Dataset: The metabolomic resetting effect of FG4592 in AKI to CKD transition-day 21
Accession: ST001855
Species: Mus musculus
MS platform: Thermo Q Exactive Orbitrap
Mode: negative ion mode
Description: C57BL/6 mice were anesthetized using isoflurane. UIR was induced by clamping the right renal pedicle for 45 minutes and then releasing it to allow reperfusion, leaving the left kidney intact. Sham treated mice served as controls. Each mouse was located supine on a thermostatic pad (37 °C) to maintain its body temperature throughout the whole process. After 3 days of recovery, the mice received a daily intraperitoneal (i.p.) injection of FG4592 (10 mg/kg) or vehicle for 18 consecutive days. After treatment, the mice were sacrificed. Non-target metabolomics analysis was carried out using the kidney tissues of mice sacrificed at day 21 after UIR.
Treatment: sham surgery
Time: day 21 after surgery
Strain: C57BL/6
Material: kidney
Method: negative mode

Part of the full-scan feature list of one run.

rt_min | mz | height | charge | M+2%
11.53 | 199.133 | 2.9e4 | - | -
11.53 | 193.061 | 2.8e4 | - | -
11.53 | 178.993 | 2.8e4 | - | -
11.53 | 377.234 | 2.8e4 | - | -
11.53 | 188.092 | 2.4e4 | - | -
11.53 | 299.260 | 2.3e4 | - | -
11.56 | 385.224 | 4.4e5 | 1 | -
11.56 | 120.895 | 5.0e4 | - | -
11.56 | 185.010 | 5.0e4 | - | -
11.56 | 239.067 | 3.7e4 | - | -
11.56 | 149.987 | 3.3e4 | - | -
11.56 | 132.029 | 2.5e4 | - | -
11.56 | 130.038 | 2.4e4 | - | -
11.56 | 220.054 | 2.4e4 | - | -
11.57 | 344.154 | 1.1e5 | - | -
11.57 | 134.889 | 4.2e4 | - | -
11.57 | 185.962 | 4.1e4 | - | -
11.57 | 295.104 | 3.0e4 | - | -
11.57 | 198.077 | 2.4e4 | - | -
11.57 | 139.039 | 2.2e4 | - | -
11.58 | 146.965 | 2.9e5 | - | -
11.58 | 143.914 | 1.3e5 | - | -
11.58 | 161.913 | 9.1e4 | - | -
11.58 | 119.946 | 4.8e4 | - | -
11.58 | 826.562 | 3.6e4 | - | -
11.58 | 166.015 | 3.5e4 | - | -
11.58 | 169.014 | 2.6e4 | - | -
11.58 | 195.077 | 2.4e4 | - | -
11.58 | 87.007 | 4.4e5 | - | -
11.58 | 148.043 | 4.2e5 | - | -
11.58 | 124.039 | 4.1e5 | - | -
11.58 | 142.050 | 4.0e5 | - | -
11.58 | 114.055 | 3.2e5 | - | -
11.58 | 118.898 | 1.4e5 | - | -
11.58 | 308.993 | 1.1e5 | - | -
11.58 | 202.965 | 7.7e4 | - | -
11.58 | 215.032 | 7.3e4 | - | -
11.58 | 146.907 | 6.2e4 | - | -
11.58 | 201.906 | 4.8e4 | - | -
11.58 | 129.974 | 4.7e4 | - | -
11.58 | 180.029 | 3.6e4 | - | -
11.58 | 138.001 | 3.3e4 | - | -
11.58 | 123.055 | 2.5e4 | - | -
11.58 | 291.197 | 2.5e4 | - | -
11.58 | 176.046 | 2.3e4 | - | -
11.60 | 152.885 | 8.2e4 | - | -
11.60 | 148.905 | 3.6e4 | - | -
11.60 | 132.065 | 2.7e4 | - | -
11.60 | 374.019 | 2.5e4 | - | -
11.61 | 431.193 | 2.8e4 | - | -
11.62 | 115.058 | 2.3e4 | - | -
11.63 | 452.279 | 6.3e4 | - | -
11.63 | 337.090 | 5.1e4 | - | -
11.63 | 166.025 | 3.9e4 | - | -
11.63 | 377.086 | 3.7e4 | - | -
11.63 | 172.039 | 3.4e4 | - | -
11.63 | 175.060 | 2.9e4 | - | -
11.63 | 196.061 | 2.8e4 | - | -
11.64 | 167.836 | 4.3e5 | - | -
11.64 | 137.023 | 3.3e5 | - | -
11.64 | 613.253 | 1.6e5 | 2 | -
11.64 | 153.867 | 1.3e5 | - | -
11.64 | 316.890 | 9.5e4 | - | -
11.64 | 116.920 | 9.2e4 | - | -
11.64 | 155.864 | 9.0e4 | - | -
11.64 | 213.879 | 8.0e4 | - | -
11.64 | 364.217 | 7.6e4 | - | -
11.64 | 238.913 | 6.5e4 | - | -
11.64 | 150.990 | 6.1e4 | - | -
11.64 | 136.897 | 5.5e4 | - | -
11.64 | 125.899 | 5.5e4 | - | -
11.64 | 343.995 | 4.5e4 | - | -
11.64 | 156.029 | 3.8e4 | - | -
11.64 | 257.819 | 3.5e4 | - | -
11.64 | 194.914 | 3.3e4 | - | -
11.64 | 145.086 | 3.1e4 | - | -
11.64 | 423.081 | 3.0e4 | - | -
11.64 | 116.024 | 2.9e4 | - | -
11.64 | 189.030 | 2.7e4 | - | -
11.64 | 99.044 | 2.5e4 | - | -
11.64 | 206.067 | 2.3e4 | - | -
11.65 | 145.050 | 1.3e5 | - | -
11.65 | 273.884 | 1.2e5 | - | -
11.65 | 162.841 | 8.8e4 | - | -
11.65 | 164.839 | 7.5e4 | - | -
11.65 | 180.059 | 3.6e4 | - | -
11.65 | 591.253 | 3.5e4 | - | -
11.65 | 169.086 | 3.4e4 | - | -
11.67 | 329.234 | 1.7e5 | 1 | -
11.67 | 203.111 | 1.6e5 | - | -
11.67 | 294.831 | 1.2e5 | - | -
11.67 | 251.165 | 6.1e4 | - | -
11.67 | 333.208 | 5.5e4 | - | -
11.67 | 88.969 | 5.0e4 | - | -
11.67 | 474.039 | 3.8e4 | - | -
11.67 | 82.953 | 2.9e4 | - | -
11.67 | 375.219 | 2.5e4 | - | -
11.68 | 259.101 | 4.1e5 | 1 | -
11.68 | 192.911 | 3.5e5 | - | -
11.68 | 208.934 | 1.6e5 | - | -
11.68 | 277.145 | 1.2e5 | - | -
11.68 | 367.244 | 6.2e4 | - | -
11.68 | 249.150 | 6.1e4 | - | -
11.68 | 194.896 | 5.4e4 | - | -
11.68 | 239.165 | 3.2e4 | - | -
11.68 | 257.176 | 2.7e4 | - | -
11.68 | 393.017 | 2.5e4 | - | -
11.69 | 434.259 | 1.1e5 | - | -
11.69 | 420.244 | 7.3e4 | - | -
11.69 | 757.348 | 7.1e4 | - | -
11.69 | 155.317 | 5.9e4 | - | -
11.70 | 155.067 | 1.9e5 | - | -
11.70 | 275.151 | 1.5e5 | - | -
11.70 | 155.192 | 1.3e5 | - | -
11.70 | 351.103 | 5.1e4 | - | -
11.70 | 243.197 | 4.8e4 | - | -
11.70 | 138.030 | 4.6e4 | - | -
11.71 | 215.165 | 1.6e5 | - | -
11.71 | 590.248 | 1.2e5 | 2 | -
11.71 | 196.894 | 7.3e4 | - | -
11.71 | 285.208 | 3.7e4 | - | -
11.71 | 152.045 | 3.7e4 | - | -
11.71 | 265.145 | 2.2e4 | - | -
11.71 | 176.894 | 2.2e4 | - | -
11.73 | 196.903 | 2.5e5 | - | -
11.73 | 235.101 | 2.0e5 | - | -
11.73 | 473.039 | 1.2e5 | - | -
11.73 | 273.884 | 9.8e4 | - | -
11.73 | 227.165 | 7.8e4 | - | -
11.73 | 210.931 | 7.0e4 | - | -
11.73 | 406.091 | 5.3e4 | - | -
11.73 | 436.275 | 4.4e4 | - | -
11.73 | 235.953 | 4.0e4 | - | -
11.73 | 351.218 | 4.0e4 | - | -
11.73 | 267.161 | 3.5e4 | - | -
11.73 | 162.838 | 2.7e4 | - | -
11.74 | 323.021 | 2.6e5 | 1 | 44
11.74 | 217.854 | 2.1e5 | - | -
11.74 | 214.859 | 9.7e4 | - | -
11.74 | 411.243 | 6.1e4 | - | -
11.74 | 516.087 | 5.4e4 | - | -
11.74 | 274.881 | 4.6e4 | - | -
11.74 | 232.924 | 4.5e4 | - | -
11.74 | 353.234 | 4.3e4 | - | -
11.74 | 218.852 | 4.0e4 | - | -
11.74 | 400.999 | 4.0e4 | - | -
11.75 | 164.839 | 7.3e4 | - | -
11.75 | 533.006 | 5.3e4 | - | -
11.75 | 294.180 | 5.2e4 | - | -
11.75 | 469.285 | 4.7e4 | - | -
11.75 | 424.238 | 4.4e4 | - | -
11.75 | 122.023 | 4.6e5 | - | -
11.75 | 162.841 | 7.0e4 | - | -
11.75 | 518.084 | 3.3e4 | - | -
11.75 | 215.877 | 3.2e4 | - | -
11.75 | 133.922 | 2.7e4 | - | -
11.76 | 426.146 | 2.9e5 | - | -
11.76 | 131.034 | 2.8e5 | - | -
11.76 | 113.023 | 1.7e5 | - | -
11.76 | 316.890 | 9.8e4 | 1 | -
11.76 | 416.117 | 9.0e4 | - | -
11.76 | 443.136 | 7.8e4 | - | -
11.76 | 213.879 | 7.3e4 | - | -
11.76 | 475.036 | 6.6e4 | - | -
11.76 | 449.151 | 5.4e4 | - | -
11.76 | 183.076 | 5.1e4 | - | -
11.76 | 125.899 | 5.0e4 | - | -
11.76 | 185.962 | 4.5e4 | - | -
11.76 | 396.062 | 4.4e4 | - | -
11.76 | 189.861 | 3.8e4 | - | -
11.76 | 191.857 | 3.4e4 | - | -
11.76 | 116.933 | 2.7e4 | - | -
11.76 | 404.105 | 2.6e4 | - | -
11.76 | 422.223 | 2.2e4 | - | -
11.76 | 152.071 | 2.2e4 | - | -
11.78 | 169.833 | 4.5e5 | - | -
11.78 | 293.176 | 2.6e5 | - | -
11.78 | 171.831 | 2.4e5 | - | -
11.78 | 274.094 | 2.2e5 | - | -
11.78 | 350.041 | 1.7e5 | - | -
11.78 | 153.867 | 1.4e5 | - | -
11.78 | 612.263 | 1.4e5 | - | -
11.78 | 177.902 | 1.3e5 | - | -
11.78 | 500.058 | 1.0e5 | - | -
11.78 | 136.862 | 7.6e4 | - | -
11.78 | 337.090 | 5.7e4 | - | -
11.78 | 138.027 | 4.5e4 | - | -
11.78 | 575.053 | 3.9e4 | - | -
11.78 | 438.217 | 3.6e4 | - | -
11.78 | 283.192 | 3.5e4 | - | -
11.78 | 543.106 | 3.5e4 | - | -
11.78 | 374.019 | 3.5e4 | - | -
11.78 | 213.149 | 3.1e4 | - | -
11.78 | 333.800 | 3.0e4 | - | -
11.78 | 189.076 | 2.9e4 | - | -
11.78 | 454.212 | 2.8e4 | - | -
11.78 | 199.850 | 2.8e4 | - | -
11.78 | 176.010 | 2.7e4 | - | -
11.78 | 188.092 | 2.7e4 | - | -
11.78 | 179.045 | 2.5e4 | - | -
